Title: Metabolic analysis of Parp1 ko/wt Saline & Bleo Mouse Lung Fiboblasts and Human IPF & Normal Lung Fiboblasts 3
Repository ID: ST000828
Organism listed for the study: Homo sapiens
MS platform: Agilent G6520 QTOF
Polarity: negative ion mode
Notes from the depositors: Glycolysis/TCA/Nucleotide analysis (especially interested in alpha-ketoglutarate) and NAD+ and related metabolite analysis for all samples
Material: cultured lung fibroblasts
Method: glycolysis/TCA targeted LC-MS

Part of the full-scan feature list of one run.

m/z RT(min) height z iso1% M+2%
249.036 1.82 4.4e3 1 17 -
285.098 1.82 2.1e3 - - -
210.931 1.82 1.8e3 - - -
274.051 1.82 1.5e3 - - -
232.924 1.85 1.7e3 - - -
959.995 1.87 2.5e3 - - -
1062.017 1.87 2.2e3 - - -
176.044 1.87 1.9e3 - - -
217.002 1.99 3.8e3 - - -
1031.015 1.99 1.5e3 1 31 -
154.945 2.00 2.0e3 - - -
284.266 2.04 1.7e3 - - -
404.308 2.05 1.6e3 - - -
703.561 2.05 1.6e3 - - -
627.557 2.07 1.2e3 - - -
417.320 2.09 5.7e3 - - -
402.313 2.10 3.5e3 - - -
393.276 2.12 2.5e3 - - -
599.527 2.12 2.4e3 - - -
437.302 2.12 2.0e3 - - -
366.335 2.14 1.8e3 - - -
421.153 2.14 1.6e3 - - -
571.495 2.14 1.4e3 - - -
242.176 2.15 3.3e3 - - -
426.357 2.17 5.0e3 1 34 -
418.323 2.17 1.6e3 - - -
336.326 2.19 5.9e3 1 29 -
461.345 2.25 1.3e3 - - -
261.057 2.25 1.3e3 - - -
337.329 2.27 1.8e3 - - -
996.010 2.30 2.3e5 1 22 4
966.995 2.30 2.9e4 - - -
982.994 2.30 2.2e4 1 20 5
806.987 2.30 1.9e4 1 18 -
896.015 2.30 9.5e3 1 22 -
827.986 2.30 5.8e3 - - -
59.014 2.30 5.2e3 - - -
151.055 2.30 4.4e3 - - -
959.980 2.30 3.6e3 - - -
706.993 2.30 3.5e3 - - -
1033.986 2.30 3.0e3 1 27 -
284.267 2.30 2.7e3 - - -
227.200 2.30 2.4e3 - - -
1176.235 2.30 1.8e3 - - -
1046.004 2.30 1.6e3 - - -
387.020 2.30 1.6e3 - - -
303.233 2.30 1.4e3 - - -
1008.001 2.30 1.4e3 - - -
469.011 2.30 1.2e3 - - -
935.961 2.30 1.2e3 - - -
968.993 2.30 1.2e3 - - -
1040.038 2.32 4.8e4 1 26 6
727.992 2.32 1.9e4 1 16 -
261.060 2.32 4.7e3 1 14 -
581.957 2.32 4.4e3 1 14 -
978.976 2.32 2.2e3 - - -
205.158 2.32 2.0e3 - - -
241.216 2.32 1.7e3 - - -
315.076 2.32 1.6e3 - - -
305.246 2.32 1.5e3 - - -
796.017 2.32 1.2e3 - - -
149.009 2.33 2.1e3 - - -
239.059 2.37 1.3e4 1 24 -
223.027 2.37 9.3e3 1 23 16
313.077 2.38 9.8e3 1 28 -
165.040 2.38 9.3e3 1 21 11
297.046 2.38 2.7e3 - - -
91.022 2.38 2.1e3 - - -
221.155 2.42 1.9e3 - - -
439.300 2.43 1.2e3 - - -
249.035 2.47 2.3e3 1 17 -
116.971 2.47 1.5e3 - - -
693.970 2.48 1.9e3 1 22 -
388.823 2.48 1.5e3 - - -
796.022 2.48 1.5e3 - - -
390.828 2.48 1.4e3 - - -
593.979 2.48 1.3e3 - - -
603.960 2.48 1.2e3 - - -
955.972 2.50 3.8e5 1 18 32
119.036 2.50 2.8e5 1 7 -
855.977 2.50 1.1e4 1 22 37
967.998 2.50 5.8e3 1 22 -
715.972 2.50 3.0e3 - - -
755.983 2.50 2.8e3 - - -
1005.971 2.50 2.1e3 1 35 -
437.302 2.50 2.0e3 - - -
150.933 2.50 1.8e3 - - -
757.978 2.50 1.3e3 - - -
421.158 2.50 1.3e3 - - -
884.006 2.50 1.2e3 - - -
940.000 2.52 1.5e4 1 20 4
247.040 2.52 6.8e3 1 13 -
152.932 2.52 1.3e3 - - -
338.244 2.52 1.1e3 - - -
271.157 2.53 1.4e3 - - -
369.243 2.55 2.3e3 1 34 -
393.097 2.55 1.4e3 - - -
409.311 2.57 5.8e4 1 32 5
211.134 2.57 5.5e3 1 17 -
233.155 2.57 3.9e3 1 24 -
235.181 2.57 2.8e3 1 23 -
134.894 2.62 2.6e3 - - -
227.200 2.65 1.5e3 - - -
154.945 2.65 1.5e3 - - -
435.082 2.65 1.2e3 - - -
263.053 2.90 1.3e3 - - -
411.105 2.95 2.0e3 - - -
249.032 2.96 3.4e3 - - -
258.920 3.08 2.0e3 - - -
154.945 3.21 1.6e3 - - -
421.225 3.31 5.2e4 1 22 8
263.050 3.49 1.2e3 - - -
1007.999 3.49 1.2e3 - - -
193.053 3.53 1.6e3 - - -
250.143 3.54 1.7e3 - - -
265.147 3.61 1.8e3 - - -
193.051 3.61 1.8e3 - - -
325.182 3.69 1.5e3 - - -
281.248 3.69 1.5e3 - - -
248.042 3.71 1.7e3 - - -
311.168 3.74 1.9e3 - - -
339.326 3.74 1.2e3 - - -
247.040 3.79 1.4e4 - - -
193.054 3.84 1.5e3 - - -
209.066 3.86 3.9e3 - - -
116.971 3.88 1.1e3 - - -
246.047 3.89 2.5e3 - - -
313.040 3.89 1.4e3 - - -
248.971 3.91 1.4e4 1 5 -
311.294 3.91 2.7e3 - - -
134.046 3.99 3.4e3 - - -
171.136 3.99 1.4e3 - - -
245.042 4.01 2.2e4 - - -
313.040 4.06 1.5e3 - - -
277.145 4.12 1.2e3 - - -
283.264 4.16 3.7e5 1 19 2
379.251 4.16 6.4e3 1 24 -
319.238 4.19 1.2e3 - - -
281.247 4.27 2.3e3 1 26 -
357.930 4.27 1.1e3 - - -
269.248 4.31 3.4e3 1 25 -
193.053 4.34 1.6e3 - - -
351.220 4.39 1.5e3 - - -
255.232 4.41 7.0e4 1 19 2
241.072 4.51 7.7e3 1 18 -
241.217 4.61 2.6e3 - - -
285.100 4.64 2.5e3 - - -
248.041 4.64 1.6e3 - - -
297.243 4.65 1.4e3 - - -
176.044 4.67 1.5e3 - - -
263.052 4.70 1.4e3 - - -
227.201 4.80 3.6e3 - - -
258.920 4.94 1.7e3 - - -
263.050 4.95 1.2e3 - - -
176.987 5.00 1.2e3 - - -
330.915 5.04 1.2e3 - - -
258.918 5.05 1.7e3 - - -
193.053 5.09 1.8e3 - - -
253.215 5.14 1.3e3 - - -
249.033 5.22 4.8e3 - - -
199.169 5.25 1.7e3 - - -
299.003 5.25 1.2e3 - - -
274.051 5.27 1.2e3 - - -
154.946 5.43 1.4e3 - - -
208.070 5.47 1.3e3 - - -
176.045 5.52 1.3e3 - - -
193.055 5.65 1.4e3 - - -
330.917 5.75 1.1e3 - - -
193.055 5.85 1.5e3 - - -
258.920 5.95 2.0e3 1 19 20
908.052 6.00 1.5e3 - - -
347.011 6.01 1.1e3 - - -
263.053 6.06 1.3e3 - - -
263.050 6.08 1.2e3 - - -
217.001 6.11 3.0e3 - - -
253.217 6.11 1.2e3 - - -
305.019 6.16 1.1e3 - - -
284.268 6.18 1.9e3 - - -
210.931 6.28 1.5e3 - - -
248.042 6.38 1.4e3 - - -
285.100 6.48 2.4e3 - - -
176.044 6.49 1.9e3 - - -
248.043 6.53 1.3e3 - - -
253.217 6.59 1.2e3 - - -
274.051 6.61 1.2e3 - - -
330.919 6.66 1.3e3 - - -
284.266 6.78 1.7e3 - - -
285.099 6.88 2.4e3 - - -
263.052 7.19 1.2e3 - - -
176.988 7.22 1.4e3 - - -
210.929 7.42 1.3e3 - - -
330.917 7.42 1.3e3 - - -
176.044 7.49 1.6e3 - - -
1005.970 7.51 1.6e3 - - -
248.042 7.54 1.7e3 - - -
285.100 7.56 2.8e3 1 23 -
143.107 7.56 1.8e3 - - -
941.002 7.57 1.7e3 - - -
693.969 7.57 1.3e3 - - -
171.137 7.59 1.9e3 - - -
121.031 7.62 1.1e3 - - -
207.069 7.70 8.1e3 - - -
193.053 7.70 1.9e3 - - -
175.042 7.84 1.1e4 - - -
129.091 7.87 1.3e3 - - -
284.267 7.89 1.6e3 - - -
208.072 7.92 1.3e3 - - -
154.946 7.94 1.5e3 - - -
959.978 7.99 2.3e3 - - -
116.972 8.00 1.2e3 - - -
208.069 8.00 1.2e3 - - -
983.995 8.02 2.1e3 - - -
305.019 8.02 1.3e3 - - -
281.247 8.09 1.7e3 - - -
253.216 8.09 1.1e3 - - -
210.931 8.10 1.3e3 - - -
330.917 8.15 1.2e3 - - -
263.051 8.17 1.2e3 - - -
258.919 8.20 1.7e3 1 20 -
115.075 8.22 1.7e3 - - -
256.235 8.28 2.7e3 - - -
121.032 8.33 1.3e3 - - -
258.921 8.35 1.5e3 - - -
208.069 8.40 1.3e3 - - -
242.175 8.50 1.0e4 1 16 -
278.152 8.50 1.8e3 - - -
274.051 8.55 1.2e3 - - -
208.071 8.63 1.2e3 - - -
210.932 8.70 1.4e3 - - -
263.052 8.72 1.4e3 - - -
274.049 8.77 1.2e3 - - -
193.053 8.78 1.8e3 - - -
227.201 8.88 1.4e3 - - -
171.134 8.90 1.2e3 - - -
171.138 8.96 1.4e3 - - -
228.161 9.01 1.9e3 - - -
154.944 9.01 1.2e3 - - -
143.107 9.08 1.3e3 - - -
121.029 9.13 2.0e4 1 9 -
77.040 9.13 1.4e3 - - -
1042.039 9.20 2.5e3 1 30 -
256.235 9.30 2.4e3 - - -
124.006 9.31 1.9e3 - - -
261.057 9.35 3.1e3 - - -
176.044 9.41 1.3e3 - - -
330.918 9.48 1.3e3 - - -
143.107 9.58 1.4e3 - - -
227.201 9.59 1.4e3 - - -
983.999 9.64 1.9e3 - - -
210.933 9.76 1.4e3 - - -
281.247 9.78 1.4e3 - - -
154.946 9.84 1.4e3 - - -
285.099 9.96 1.9e3 - - -
116.971 9.98 1.3e3 - - -
908.052 9.99 1.7e3 - - -
305.021 10.01 1.2e3 - - -
241.216 10.02 1.4e3 - - -
274.050 10.04 1.6e3 - - -
176.044 10.06 1.3e3 - - -
121.032 10.09 1.5e3 - - -
171.137 10.11 1.3e3 - - -
121.030 10.11 1.2e3 - - -
908.046 10.12 1.3e3 - - -
330.917 10.26 1.4e3 - - -
248.041 10.27 1.9e3 - - -
258.920 10.32 1.9e3 - - -
284.267 10.32 1.1e3 - - -
263.052 10.39 1.2e3 - - -
984.002 10.44 1.4e3 - - -
249.034 10.49 4.9e3 - - -
274.050 10.60 1.2e3 - - -
983.992 10.70 1.2e3 - - -
248.042 10.79 1.4e3 - - -
210.931 10.80 1.7e3 - - -
157.123 10.87 1.5e3 - - -
857.974 11.04 1.3e3 - - -
227.200 11.18 1.1e3 - - -
274.051 11.27 1.4e3 - - -
984.001 11.35 1.3e3 - - -
780.026 11.37 1.3e3 1 29 -
299.005 11.52 1.1e3 - - -
284.266 11.58 1.3e3 - - -
281.247 11.60 1.2e3 - - -
248.042 11.67 1.5e3 - - -
217.002 11.73 4.8e3 1 8 -
193.052 11.85 1.1e3 - - -
258.918 11.93 1.4e3 1 26 -
248.043 11.95 1.2e3 - - -
223.022 11.95 1.1e3 - - -
134.894 12.03 1.7e3 - - -
1031.014 12.13 1.4e3 - - -
284.267 12.13 1.2e3 - - -
857.971 12.15 1.8e3 - - -
978.977 12.15 1.3e3 - - -
959.977 12.16 1.2e3 - - -
248.040 12.21 1.2e3 - - -
984.003 12.28 1.4e3 - - -
116.970 12.36 1.5e3 - - -
285.099 12.49 1.2e3 - - -
249.032 12.51 2.7e3 - - -
92.927 12.61 1.2e3 - - -
284.267 12.66 1.2e3 - - -
141.016 12.74 1.8e4 - - -
286.910 12.74 1.5e3 - - -
176.983 12.86 1.8e3 - - -
227.199 12.86 1.1e3 - - -
121.030 12.91 1.1e3 - - -
142.020 12.93 1.3e3 - - -
59.014 12.94 4.7e3 - - -
807.988 12.94 2.0e3 - - -
785.980 12.94 1.9e3 - - -
116.970 13.12 1.8e3 - - -
249.035 13.27 2.4e3 - - -
785.979 13.27 2.4e3 - - -
605.993 13.34 1.6e3 - - -
959.990 13.49 1.9e3 - - -
210.930 13.59 2.2e3 - - -
261.054 13.65 1.5e3 - - -
249.035 13.72 2.3e3 - - -
984.001 13.80 1.4e3 - - -
605.996 13.85 1.7e3 - - -
176.985 13.85 1.1e3 - - -
286.911 13.87 2.0e3 - - -
116.970 13.95 1.1e3 - - -
249.034 13.97 2.7e3 - - -
261.058 14.00 1.6e3 - - -
284.266 14.42 1.4e3 - - -
325.017 14.58 1.3e3 - - -
234.921 14.70 1.5e3 - - -
234.923 14.78 1.2e3 - - -
720.057 14.83 2.5e3 1 31 42
540.052 14.86 2.3e4 1 21 5
662.099 14.90 7.2e3 1 31 -
576.028 14.91 2.3e3 - - -
984.005 14.93 1.5e3 - - -
487.284 15.08 1.1e3 1 38 -
959.986 15.28 2.1e3 - - -
249.035 15.44 1.6e3 - - -
984.002 15.44 1.2e3 - - -
312.910 15.51 1.2e3 - - -
234.921 15.53 1.7e3 - - -
249.032 15.68 1.8e3 - - -
116.971 15.76 1.1e3 - - -
364.887 15.86 1.3e3 - - -
233.924 15.94 1.7e3 - - -
292.891 15.94 1.2e3 - - -
208.934 15.99 8.6e3 - - -
209.933 15.99 1.1e3 - - -
364.890 16.04 1.2e3 - - -
286.911 16.11 5.6e3 - - -
336.899 16.14 1.3e3 - - -
234.922 16.16 1.7e3 - - -
209.934 16.17 1.3e3 - - -
998.019 16.21 1.5e3 - - -
984.001 16.22 1.3e3 - - -
210.931 16.26 4.3e3 - - -
288.908 16.26 3.0e3 - - -
232.924 16.29 8.9e3 - - -
487.284 16.29 1.2e3 - - -
256.236 16.31 1.8e3 - - -
249.029 16.37 1.8e3 - - -
234.923 16.37 1.5e3 - - -
157.122 16.37 1.3e3 - - -
261.057 16.39 1.2e3 - - -
330.916 16.49 1.2e3 - - -
807.988 16.54 1.6e3 - - -
306.076 16.59 3.5e3 - - -
134.893 16.59 1.5e3 - - -
234.922 16.70 1.4e3 - - -
249.031 16.74 1.4e3 - - -
312.906 16.75 1.6e3 - - -
194.906 16.87 2.1e3 - - -
272.884 16.87 1.3e3 - - -
233.924 16.89 1.4e3 - - -
984.010 16.90 1.4e3 - - -
134.893 16.90 1.2e3 - - -
959.981 16.92 2.1e3 - - -
306.073 16.92 1.4e3 - - -
154.946 16.94 3.4e3 - - -
249.034 16.94 1.5e3 - - -
261.058 16.94 1.3e3 - - -
309.098 16.99 1.5e3 - - -
309.101 17.00 1.7e3 - - -
173.957 17.02 1.2e3 - - -
133.013 17.17 3.6e4 1 6 -
115.003 17.17 7.5e3 - - -
117.018 17.17 4.9e3 1 7 -
173.003 17.17 1.7e3 - - -
71.013 17.18 1.5e3 - - -
235.991 17.23 1.4e3 - - -
236.987 17.25 3.9e3 - - -
314.963 17.28 3.5e3 - - -
229.011 17.32 1.0e4 - - -
542.067 17.33 4.2e3 - - -
384.966 17.33 2.8e3 1 17 -
138.977 17.33 2.1e3 - - -
306.990 17.37 1.6e3 - - -
420.994 17.37 1.2e3 - - -
265.041 17.38 2.5e4 - - -
96.968 17.38 4.2e3 - - -
